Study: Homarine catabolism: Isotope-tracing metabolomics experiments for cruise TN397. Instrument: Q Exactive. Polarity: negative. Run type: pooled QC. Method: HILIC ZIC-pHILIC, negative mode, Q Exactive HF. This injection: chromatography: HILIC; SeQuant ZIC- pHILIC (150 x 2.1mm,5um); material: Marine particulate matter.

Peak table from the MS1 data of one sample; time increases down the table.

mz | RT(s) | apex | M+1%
205.073 | 370 | 2.5e5 | -
135.030 | 370 | 2.5e5 | -
173.046 | 370 | 2.5e5 | -
141.066 | 370 | 2.5e5 | -
120.019 | 370 | 2.5e5 | -
155.045 | 370 | 2.5e5 | -
143.035 | 370 | 2.5e5 | -
164.057 | 370 | 2.4e5 | -
176.057 | 370 | 2.4e5 | -
180.077 | 370 | 2.4e5 | -
152.082 | 370 | 2.3e5 | -
178.073 | 370 | 2.3e5 | -
201.089 | 370 | 2.3e5 | -
87.019 | 370 | 2.2e5 | -
72.992 | 370 | 2.2e5 | -
85.040 | 370 | 2.2e5 | -
223.074 | 370 | 2.2e5 | -
101.034 | 370 | 2.1e5 | -
215.105 | 370 | 2.1e5 | -
108.032 | 370 | 2.1e5 | -
187.073 | 370 | 2.1e5 | -
141.030 | 370 | 2.1e5 | -
119.035 | 370 | 2.1e5 | -
239.105 | 370 | 2.1e5 | -
96.008 | 370 | 2.0e5 | -
165.041 | 370 | 1.9e5 | -
228.089 | 370 | 1.9e5 | -
229.084 | 370 | 1.9e5 | -
79.029 | 370 | 1.9e5 | -
203.093 | 370 | 1.9e5 | -
203.057 | 370 | 1.8e5 | -
219.088 | 370 | 1.8e5 | -
88.003 | 370 | 1.8e5 | -
211.073 | 370 | 1.8e5 | -
143.082 | 370 | 1.7e5 | -
188.057 | 370 | 1.7e5 | -
218.068 | 370 | 1.7e5 | -
137.071 | 370 | 1.7e5 | -
146.046 | 370 | 1.6e5 | -
217.084 | 370 | 1.6e5 | -
177.041 | 370 | 1.6e5 | -
93.045 | 370 | 1.4e5 | -
125.071 | 370 | 1.3e5 | -
158.035 | 370 | 1.3e5 | -
190.062 | 370 | 1.2e5 | -
116.034 | 370 | 1.1e5 | -
199.062 | 370 | 1.1e5 | -
129.030 | 370 | 1.0e5 | -
197.083 | 370 | 1.0e5 | -
252.100 | 370 | 9.4e4 | -
189.089 | 370 | 9.3e4 | -
129.045 | 370 | 8.4e4 | -
116.933 | 370 | 5.7e4 | -
148.062 | 371 | 2.8e5 | -
199.073 | 371 | 1.5e5 | -
132.019 | 371 | 1.4e5 | -
227.105 | 371 | 1.1e5 | -
61.027 | 371 | 1.1e5 | -
115.006 | 372 | 5.6e4 | -
157.011 | 372 | 5.4e4 | -
100.003 | 373 | 6.9e4 | -
238.128 | 375 | 6.8e4 | -
138.940 | 376 | 6.8e4 | -
136.039 | 377 | 2.5e5 | -
79.956 | 379 | 3.6e5 | -
125.990 | 379 | 1.8e5 | -
336.079 | 379 | 1.1e5 | -
250.990 | 379 | 9.4e4 | -
251.079 | 379 | 9.2e4 | -
122.975 | 379 | 7.0e4 | -
61.043 | 379 | 6.0e4 | -
106.980 | 380 | 2.9e5 | -
140.062 | 380 | 8.1e4 | -
336.327 | 380 | 6.8e4 | -
172.007 | 381 | 2.3e5 | -
159.029 | 381 | 1.6e5 | -
124.917 | 382 | 5.2e4 | -
129.038 | 385 | 3.0e5 | -
130.086 | 385 | 1.7e5 | -
139.937 | 385 | 1.5e5 | -
78.966 | 385 | 5.5e4 | -
107.037 | 386 | 1.3e5 | -
140.985 | 386 | 6.3e4 | -
157.011 | 386 | 6.0e4 | -
108.032 | 386 | 5.2e4 | -
176.046 | 386 | 5.0e4 | -
311.169 | 386 | 5.0e4 | -
103.039 | 389 | 5.4e4 | -
129.055 | 389 | 5.3e4 | -
115.075 | 390 | 2.6e5 | -
108.056 | 391 | 6.4e5 | -
108.019 | 391 | 6.3e5 | -
111.019 | 391 | 5.8e5 | -
159.067 | 391 | 5.7e5 | -
175.062 | 391 | 5.5e5 | -
157.051 | 391 | 5.4e5 | -
171.067 | 391 | 5.4e5 | -
135.067 | 391 | 5.2e5 | -
138.066 | 391 | 5.0e5 | -
134.071 | 391 | 4.9e5 | -
162.067 | 391 | 4.7e5 | -
84.019 | 391 | 4.3e5 | -
96.056 | 391 | 4.3e5 | -
173.083 | 391 | 4.2e5 | -
112.051 | 391 | 4.2e5 | -
177.078 | 391 | 4.1e5 | -
149.046 | 391 | 4.0e5 | -
121.040 | 391 | 3.5e5 | -
160.062 | 391 | 3.2e5 | -
172.062 | 391 | 3.1e5 | -
125.035 | 391 | 3.0e5 | -
94.004 | 391 | 2.7e5 | -
179.057 | 391 | 2.7e5 | -
161.046 | 391 | 2.7e5 | -
152.046 | 391 | 2.7e5 | -
98.035 | 391 | 2.5e5 | -
140.046 | 391 | 2.4e5 | -
133.040 | 391 | 2.4e5 | -
161.082 | 391 | 2.3e5 | -
202.073 | 391 | 2.3e5 | -
165.077 | 391 | 2.3e5 | -
112.040 | 391 | 2.2e5 | -
119.024 | 391 | 2.2e5 | -
174.078 | 391 | 2.1e5 | -
126.066 | 391 | 2.1e5 | -
117.020 | 391 | 2.0e5 | -
148.062 | 391 | 2.0e5 | -
139.050 | 391 | 2.0e5 | -
137.046 | 391 | 2.0e5 | -
225.089 | 391 | 1.9e5 | -
166.061 | 391 | 1.9e5 | -
151.062 | 391 | 1.9e5 | -
80.024 | 391 | 1.9e5 | -
127.050 | 391 | 1.8e5 | -
137.035 | 391 | 1.8e5 | -
164.046 | 391 | 1.7e5 | -
126.030 | 391 | 1.6e5 | -
185.083 | 391 | 1.5e5 | -
213.089 | 391 | 1.4e5 | -
187.062 | 391 | 1.4e5 | -
110.071 | 391 | 1.4e5 | -
178.062 | 391 | 1.4e5 | -
164.082 | 391 | 1.4e5 | -
193.073 | 391 | 1.3e5 | -
93.019 | 391 | 1.3e5 | -
191.057 | 391 | 1.3e5 | -
150.030 | 391 | 1.3e5 | -
93.045 | 391 | 1.3e5 | -
176.082 | 391 | 1.2e5 | -
152.082 | 391 | 1.2e5 | -
210.078 | 391 | 1.1e5 | -
192.089 | 391 | 1.1e5 | -
156.056 | 391 | 1.1e5 | -
132.019 | 391 | 1.1e5 | -
139.061 | 391 | 1.1e5 | -
146.046 | 391 | 1.0e5 | -
147.030 | 391 | 1.0e5 | -
201.089 | 391 | 1.0e5 | -
189.089 | 391 | 1.0e5 | -
176.057 | 391 | 1.0e5 | -
187.073 | 391 | 9.3e4 | -
99.055 | 391 | 9.3e4 | -
137.071 | 391 | 9.1e4 | -
169.051 | 391 | 8.9e4 | -
228.089 | 391 | 8.8e4 | -
230.105 | 391 | 8.4e4 | -
141.030 | 391 | 8.4e4 | -
141.066 | 391 | 8.0e4 | -
176.093 | 391 | 7.9e4 | -
215.104 | 391 | 7.4e4 | -
125.071 | 391 | 7.3e4 | -
151.050 | 391 | 7.1e4 | -
129.030 | 391 | 6.3e4 | -
227.105 | 391 | 5.8e4 | -
229.084 | 391 | 5.8e4 | -
117.091 | 392 | 5.2e4 | -
143.035 | 393 | 7.1e4 | -
155.045 | 393 | 5.3e4 | -
96.044 | 393 | 5.2e4 | -
243.062 | 394 | 2.9e5 | -
158.072 | 394 | 1.1e5 | -
93.028 | 394 | 6.0e4 | -
243.100 | 395 | 5.8e4 | -
96.019 | 395 | 5.5e4 | -
147.067 | 396 | 6.6e5 | -
146.071 | 396 | 3.2e5 | -
189.078 | 396 | 2.9e5 | -
200.094 | 396 | 2.0e5 | -
198.078 | 396 | 1.9e5 | -
104.024 | 396 | 1.8e5 | -
94.040 | 396 | 1.8e5 | -
216.089 | 396 | 1.4e5 | -
204.089 | 396 | 1.2e5 | -
188.057 | 396 | 1.1e5 | -
201.078 | 396 | 1.0e5 | -
183.067 | 396 | 1.0e5 | -
214.080 | 396 | 9.1e4 | -
241.084 | 396 | 7.9e4 | -
137.054 | 396 | 6.4e4 | -
218.105 | 397 | 5.7e4 | -
168.049 | 398 | 1.4e5 | -
90.970 | 398 | 6.7e4 | -
369.061 | 399 | 1.4e5 | -
237.089 | 399 | 6.1e4 | -
112.014 | 399 | 5.5e4 | -
124.071 | 399 | 5.2e4 | -
139.016 | 400 | 3.4e5 | -
89.023 | 401 | 3.0e5 | -
61.043 | 402 | 5.6e4 | -
189.089 | 402 | 5.5e4 | -
131.090 | 403 | 6.5e4 | -
109.941 | 404 | 1.2e5 | -
165.019 | 404 | 7.6e4 | -
61.017 | 405 | 4.5e5 | -
93.020 | 405 | 7.8e4 | -
248.766 | 405 | 7.3e4 | -
115.006 | 405 | 6.7e4 | -
199.170 | 405 | 5.6e4 | -
61.027 | 406 | 8.7e4 | -
109.005 | 406 | 6.1e4 | -
170.996 | 407 | 8.1e4 | -
76.987 | 408 | 2.7e5 | -
61.001 | 408 | 2.3e5 | -
111.936 | 408 | 5.8e4 | -
169.098 | 411 | 2.1e5 | -
172.957 | 411 | 2.1e5 | -
298.957 | 411 | 1.2e5 | -
143.035 | 412 | 5.5e4 | -
135.030 | 414 | 4.2e5 | -
148.043 | 414 | 1.2e5 | -
137.045 | 414 | 6.7e4 | -
336.328 | 416 | 4.9e4 | -
137.046 | 417 | 7.4e4 | -
154.946 | 417 | 7.2e4 | -
93.045 | 417 | 6.5e4 | -
61.027 | 418 | 9.3e4 | -
336.080 | 418 | 8.0e4 | -
151.050 | 418 | 6.5e4 | -
140.985 | 418 | 5.5e4 | -
130.040 | 419 | 3.9e5 | -
112.039 | 419 | 4.9e4 | -
146.045 | 419 | 7.4e4 | -
191.093 | 419 | 5.3e4 | -
61.004 | 420 | 6.7e4 | -
116.927 | 421 | 9.7e4 | -
179.057 | 421 | 5.7e4 | -
136.947 | 422 | 7.9e4 | -
159.029 | 423 | 1.1e5 | -
116.933 | 425 | 4.9e4 | -
84.008 | 429 | 2.1e5 | -
61.998 | 429 | 1.5e5 | -
184.062 | 429 | 1.1e5 | -
154.061 | 429 | 1.1e5 | -
149.082 | 429 | 8.5e4 | -
158.072 | 429 | 8.1e4 | -
150.030 | 429 | 7.8e4 | -
151.050 | 429 | 6.9e4 | -
108.044 | 429 | 6.1e4 | -
157.011 | 429 | 5.5e4 | -
129.030 | 429 | 5.3e4 | -
122.035 | 430 | 6.3e5 | -
118.040 | 430 | 5.6e5 | -
150.066 | 430 | 4.4e5 | -
97.040 | 430 | 4.4e5 | -
147.067 | 430 | 3.9e5 | -
108.019 | 430 | 3.5e5 | -
76.987 | 430 | 3.3e5 | -
159.067 | 430 | 3.3e5 | -
134.071 | 430 | 2.7e5 | -
149.046 | 430 | 2.6e5 | -
177.078 | 430 | 2.6e5 | -
84.019 | 430 | 2.4e5 | -
173.083 | 430 | 2.4e5 | -
172.062 | 430 | 2.3e5 | -
67.029 | 430 | 2.3e5 | -
125.035 | 430 | 2.3e5 | -
202.073 | 430 | 1.6e5 | -
98.035 | 430 | 1.5e5 | -
187.062 | 430 | 1.4e5 | -
123.067 | 430 | 1.3e5 | -
148.062 | 430 | 1.3e5 | -
216.089 | 430 | 1.3e5 | -
96.008 | 430 | 1.0e5 | -
137.046 | 430 | 8.8e4 | -
126.030 | 430 | 8.3e4 | -
105.982 | 430 | 7.4e4 | -
103.039 | 430 | 5.3e4 | -
111.055 | 431 | 5.5e5 | -
138.066 | 431 | 3.8e5 | -
135.067 | 431 | 2.9e5 | -
160.062 | 431 | 2.3e5 | -
179.057 | 431 | 2.0e5 | -
189.078 | 431 | 2.0e5 | -
76.003 | 431 | 1.9e5 | -
135.055 | 431 | 1.7e5 | -
94.040 | 431 | 1.7e5 | -
127.050 | 431 | 1.6e5 | -
151.062 | 431 | 1.5e5 | -
112.051 | 431 | 1.4e5 | -
94.003 | 431 | 1.2e5 | -
120.019 | 431 | 1.2e5 | -
164.082 | 431 | 1.2e5 | -
126.066 | 431 | 1.1e5 | -
119.035 | 431 | 1.0e5 | -
191.093 | 431 | 9.9e4 | -
74.993 | 431 | 9.8e4 | -
80.024 | 431 | 9.6e4 | -
249.177 | 431 | 8.4e4 | -
188.057 | 431 | 8.2e4 | -
193.073 | 431 | 8.0e4 | -
93.028 | 431 | 7.9e4 | -
94.931 | 431 | 7.8e4 | -
176.057 | 431 | 7.5e4 | -
201.089 | 431 | 7.1e4 | -
212.236 | 431 | 6.3e4 | -
99.055 | 431 | 6.2e4 | -
176.082 | 431 | 6.1e4 | -
205.073 | 431 | 6.1e4 | -
201.078 | 431 | 5.9e4 | -
143.035 | 431 | 5.9e4 | -
169.051 | 431 | 5.5e4 | -
141.066 | 431 | 5.2e4 | -
125.071 | 431 | 5.1e4 | -
129.055 | 432 | 7.2e4 | -
78.966 | 432 | 7.1e4 | -
199.170 | 432 | 5.0e4 | -
200.094 | 433 | 1.5e5 | -
79.029 | 433 | 6.8e4 | -
227.105 | 433 | 5.6e4 | -
211.912 | 436 | 8.0e4 | -
115.029 | 436 | 7.4e4 | -
115.075 | 438 | 2.5e5 | -
204.089 | 438 | 7.8e4 | -
226.083 | 438 | 5.9e4 | -
84.044 | 439 | 8.3e4 | -
162.041 | 440 | 2.5e5 | -
135.067 | 440 | 2.2e5 | -
183.067 | 440 | 8.6e4 | -
151.062 | 440 | 6.3e4 | -
142.040 | 440 | 6.3e4 | -
126.030 | 440 | 5.9e4 | -
129.038 | 441 | 1.7e5 | -
160.062 | 441 | 1.1e5 | -
117.019 | 442 | 7.8e4 | -
69.008 | 443 | 2.0e5 | -
214.080 | 443 | 1.1e5 | -
110.024 | 443 | 7.0e4 | -
82.960 | 443 | 6.7e4 | -
130.040 | 444 | 6.2e5 | -
66.008 | 444 | 4.0e5 | -
61.115 | 444 | 2.9e5 | -
76.003 | 444 | 9.6e4 | -
77.968 | 444 | 7.0e4 | -
76.987 | 445 | 5.8e5 | -
89.013 | 445 | 2.0e5 | -
73.016 | 445 | 1.3e5 | -
61.027 | 445 | 1.2e5 | -
146.035 | 446 | 1.8e5 | -
119.060 | 446 | 1.6e5 | -
165.077 | 446 | 1.3e5 | -
61.004 | 446 | 1.1e5 | -
61.043 | 446 | 7.8e4 | -
61.036 | 447 | 1.5e5 | -
96.976 | 448 | 5.2e5 | -
233.913 | 448 | 3.1e5 | -
301.683 | 448 | 1.0e5 | -
237.909 | 449 | 3.1e5 | -
80.929 | 449 | 1.2e5 | -
78.931 | 449 | 9.8e4 | -
203.082 | 450 | 1.1e5 | -
96.911 | 450 | 8.1e4 | -
61.011 | 450 | 7.1e4 | -
152.002 | 450 | 6.9e4 | -
115.050 | 450 | 6.5e4 | -
100.985 | 451 | 1.3e5 | -
61.027 | 451 | 1.2e5 | -
84.027 | 452 | 1.2e5 | -
152.046 | 452 | 1.1e5 | -
213.073 | 452 | 1.1e5 | -
146.054 | 452 | 5.5e4 | -
81.105 | 453 | 6.4e4 | -
78.966 | 454 | 6.1e4 | -
141.001 | 454 | 9.9e4 | -
293.176 | 454 | 5.3e4 | -
92.049 | 455 | 1.7e5 | -
155.082 | 455 | 8.6e4 | -
222.765 | 455 | 6.9e4 | -
226.930 | 455 | 6.6e4 | -
301.889 | 456 | 1.1e5 | -
95.975 | 456 | 1.1e5 | -
116.927 | 456 | 5.4e4 | -
180.841 | 458 | 1.5e5 | -
178.843 | 458 | 1.3e5 | -
160.842 | 458 | 1.2e5 | -
292.005 | 458 | 1.0e5 | -
170.996 | 458 | 6.7e4 | -
117.091 | 460 | 6.6e4 | -
127.050 | 461 | 9.5e4 | -
120.019 | 461 | 9.2e4 | -
137.046 | 461 | 9.2e4 | -
